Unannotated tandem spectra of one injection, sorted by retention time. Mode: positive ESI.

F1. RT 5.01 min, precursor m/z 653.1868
59.0626(16.4),88.1128(0.7),301.1420(2.0),413.2627(5.0),653.1835(100.0)

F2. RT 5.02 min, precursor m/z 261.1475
59.0636(6.4),81.0688(7.5),98.9748(100.0),99.9798(68.4),141.0075(14.9),158.9926(15.8),159.0095(10.6),159.0273(44.0),159.9979(10.6),160.0068(15.9),160.0338(84.8),244.1180(6.5)

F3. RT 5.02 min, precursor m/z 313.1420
65.0400(4.7),91.0546(81.1),121.0309(6.0),149.0236(100.0),205.0879(23.4),313.1400(60.8)

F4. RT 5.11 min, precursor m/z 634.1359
135.0618(12.9),197.0765(17.3),326.9692(6.1),388.9795(16.0),539.0657(100.0),634.1429(56.3)

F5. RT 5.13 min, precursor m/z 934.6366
415.1743(4.1),471.2362(5.3),527.2990(9.3),563.2274(2.3),581.2364(5.4),583.3594(2.1),619.2889(3.0),637.3000(8.0),639.4221(2.0),675.3509(5.0),693.3577(13.6),731.4141(8.1),749.4223(21.6),787.4754(2.0),805.4875(7.3),843.5358(1.5),861.5490(2.8),899.6037(1.4),917.6123(1.2),934.6371(100.0)

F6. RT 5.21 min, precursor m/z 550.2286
133.0625(12.0),147.0780(70.0),161.0966(100.0),163.1135(8.9),221.0804(6.9),267.0336(32.8),280.1573(7.8),281.0507(79.0),283.0612(40.3),297.0863(31.0),355.0733(68.4),369.1183(51.6),371.0856(20.1),371.1161(8.2),387.1350(10.6),443.1432(12.2),443.1690(32.5),487.9445(10.2),515.1972(13.2),533.1871(18.7),533.2128(18.7),550.2215(91.5)

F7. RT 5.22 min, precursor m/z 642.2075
207.0293(3.1),223.0636(8.5),237.0785(19.0),266.9986(12.2),281.0483(14.3),297.0832(6.4),341.0158(12.6),355.0683(74.9),371.1010(52.8),429.0922(11.8),445.1161(22.2),577.1227(4.2),593.1528(21.7),607.1672(3.1),642.2062(100.0)

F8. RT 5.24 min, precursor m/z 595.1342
207.0329(8.9),223.0619(20.5),266.9918(5.8),267.0034(7.7),281.0500(100.0),282.0481(4.8),297.0798(48.3),299.0660(10.1),317.1228(4.8),355.0696(74.9),371.0986(7.0),373.0703(10.7),595.1340(22.4)

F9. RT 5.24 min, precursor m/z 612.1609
207.0317(12.6),223.0630(24.7),266.9981(6.1),281.0509(100.0),297.0824(59.7),299.0598(10.4),355.0699(74.8),371.1003(5.1),373.0794(7.8),595.1360(26.3),612.1630(54.2)

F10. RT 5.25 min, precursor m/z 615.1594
207.0317(6.6),208.0319(4.3),209.0289(4.1),223.0634(10.5),224.0632(8.4),225.0609(8.2),281.0506(29.3),282.0513(39.8),283.0484(40.8),284.0489(25.5),297.0826(16.3),298.0831(25.0),299.0799(24.5),300.0797(18.0),301.0593(3.8),355.0705(10.8),356.0705(22.8),357.0668(28.7),358.0700(30.7),374.0876(5.1),598.1343(34.3),615.1585(100.0)

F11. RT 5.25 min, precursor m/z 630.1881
207.0347(6.5),223.0623(22.2),267.0011(15.1),281.0498(20.9),297.0867(8.1),299.0896(5.9),341.0226(3.9),355.0702(58.8),371.1007(81.9),373.0912(7.7),429.0914(4.7),445.1110(5.7),630.1890(100.0)

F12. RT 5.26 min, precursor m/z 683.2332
59.0631(27.0),88.0829(10.5),88.1114(26.1),281.0582(7.0),301.1325(10.9),301.1478(7.3),355.0806(7.9),405.3253(8.4),545.2653(9.8),545.2983(19.5),560.8087(9.9),621.2429(41.7),622.9555(20.9),623.0347(34.8),623.2805(36.5),623.3134(100.0)

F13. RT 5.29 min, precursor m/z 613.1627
207.0319(13.8),208.0321(7.8),223.0637(26.5),224.0641(16.7),266.9987(5.6),267.9993(4.4),281.0513(77.9),282.0519(74.6),297.0822(46.4),298.0833(49.0),299.0619(7.5),300.0619(7.7),355.0695(53.9),356.0709(82.3),371.0990(3.3),372.1001(5.7),373.0804(5.6),374.0806(8.2),596.1365(42.4),613.1631(100.0)

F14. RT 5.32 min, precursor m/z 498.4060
137.0950(4.6),165.0910(73.0),193.0855(20.7),211.0965(28.2),463.3748(100.0)

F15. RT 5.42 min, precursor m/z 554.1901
207.0329(14.2),221.0775(10.6),223.0665(16.6),225.0579(7.5),266.9970(16.1),268.9917(18.7),281.0475(24.4),283.0436(16.3),283.0575(9.9),343.0130(21.3),355.0716(32.5),356.0729(27.7),357.0678(100.0),371.1020(34.5),372.0991(10.4),373.0994(61.5),429.0982(7.4),431.0819(21.5),445.1205(15.1),447.1186(51.6),537.1679(8.3),554.1827(92.7)

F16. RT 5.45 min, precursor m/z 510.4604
59.0639(21.6),184.0673(3.0),184.0758(3.4),223.0978(3.4),241.1105(1.1),452.4058(1.5),452.4189(2.8),469.3015(2.3),469.3347(24.3),475.4406(3.3),493.3893(10.4),493.4148(1.0),493.4524(1.0),493.4689(3.1),493.4929(1.5),510.4625(100.0)

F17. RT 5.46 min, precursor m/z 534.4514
88.1125(61.4),143.1153(2.9),144.1166(4.8),149.0231(3.9),185.1619(3.3),251.0425(11.8),307.1156(11.6),363.1716(24.5),363.1944(7.6),397.0504(17.2),419.2235(8.1),419.2319(8.1),439.1164(20.6),475.2926(38.5),499.4098(3.6),517.2227(9.1),517.3469(41.0),517.3817(5.4),534.4477(100.0)

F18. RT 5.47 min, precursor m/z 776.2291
207.0325(4.7),223.0641(17.4),267.0002(14.8),281.0520(43.6),297.0832(18.7),341.0189(35.3),355.0708(78.7),371.1020(100.0),389.1123(8.6),415.0377(8.4),429.0895(58.2),445.1210(61.9),503.1080(42.9),519.1395(16.5),741.1956(42.9),776.2313(94.5)

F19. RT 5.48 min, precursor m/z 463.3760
59.0656(4.1),71.0827(2.4),73.0452(2.4),91.0560(2.1),107.0933(2.9),121.0975(4.6),165.0910(52.8),185.1100(2.3),193.0824(14.3),193.0964(2.7),211.0915(6.5),223.0645(5.5),277.1222(3.8),338.3415(14.8),342.0006(5.5),342.0180(7.3),342.0311(4.2),430.0883(18.1),446.1101(12.2),446.1291(17.2),446.1638(3.6),463.3752(100.0)

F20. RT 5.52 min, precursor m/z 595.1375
207.0264(23.4),223.0498(6.9),223.0626(13.9),223.0689(17.4),266.9942(11.4),267.0069(11.4),281.0527(100.0),297.0797(18.0),297.0951(12.0),299.0653(16.1),355.0675(89.8),371.0992(4.5),578.1693(16.8),595.1321(85.1)

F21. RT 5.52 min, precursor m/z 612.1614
207.0330(13.1),223.0628(24.6),266.9987(7.6),281.0513(65.4),297.0812(34.6),299.0616(6.7),355.0695(77.7),371.1026(17.6),373.0772(4.6),595.1368(30.6),612.1630(100.0)

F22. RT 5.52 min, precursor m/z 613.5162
203.1794(1.0),207.0330(1.8),208.0331(0.8),223.0628(2.5),224.0597(1.2),266.9973(0.8),267.9993(1.0),269.2228(0.8),281.0506(5.5),282.0504(5.2),297.0812(2.7),298.0826(2.8),299.0641(1.3),300.0638(0.8),327.2898(10.4),355.0699(4.8),356.0706(7.1),371.0972(1.3),372.1026(1.9),381.3027(0.6),596.1351(4.6),613.5183(100.0)

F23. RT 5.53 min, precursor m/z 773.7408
391.2868(54.9),577.1177(100.0)

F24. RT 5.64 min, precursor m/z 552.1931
221.0854(5.0),266.9984(14.7),281.0504(52.5),341.0169(9.8),355.0691(100.0),371.1002(39.8),429.0859(13.6),445.1185(37.5),552.1955(39.5)

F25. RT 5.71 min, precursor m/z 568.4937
88.1137(15.0),100.1095(5.6),102.1189(3.6),207.1019(1.9),341.2951(1.7),341.3095(9.7),373.1140(4.4),383.1094(0.9),477.3821(1.0),495.2645(4.0),533.4783(4.2),550.4902(3.2),551.3391(6.7),551.4005(4.2),551.4572(3.0),568.4937(100.0)

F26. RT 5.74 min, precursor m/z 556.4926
88.1131(32.4),251.0877(1.5),269.1046(2.6),301.1418(1.6),357.0634(1.3),444.2640(2.7),474.3889(3.8),539.4323(2.4),556.4926(100.0)

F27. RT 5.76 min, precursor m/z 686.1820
207.0318(4.2),223.0627(9.6),266.9989(14.1),281.0501(21.7),297.0823(7.1),341.0180(9.0),355.0695(90.2),371.1009(72.3),429.0857(16.3),445.1203(7.8),686.1810(100.0)

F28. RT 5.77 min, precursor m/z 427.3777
59.0666(5.6),139.1053(17.1),185.1165(100.0),345.0060(27.0),410.3977(44.2)

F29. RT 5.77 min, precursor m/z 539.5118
59.0625(7.6),88.1125(19.5),182.1170(0.9),190.1209(2.7),252.1319(6.2),261.1103(16.7),452.4256(11.1),522.3845(8.2),522.4345(7.4),539.5076(100.0)

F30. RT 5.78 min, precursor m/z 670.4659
59.0635(7.4),105.0708(7.4),413.3206(9.4),529.3723(6.6),533.3798(4.2),563.0657(4.1),653.4384(100.0)

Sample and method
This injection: run type: standard; material: lipid standards; method: QTOF positive mode
Title: Metabolomics Workbench ST000722 - GNPS - Metabolomics of Diapause in Aedes albopictus
Keywords: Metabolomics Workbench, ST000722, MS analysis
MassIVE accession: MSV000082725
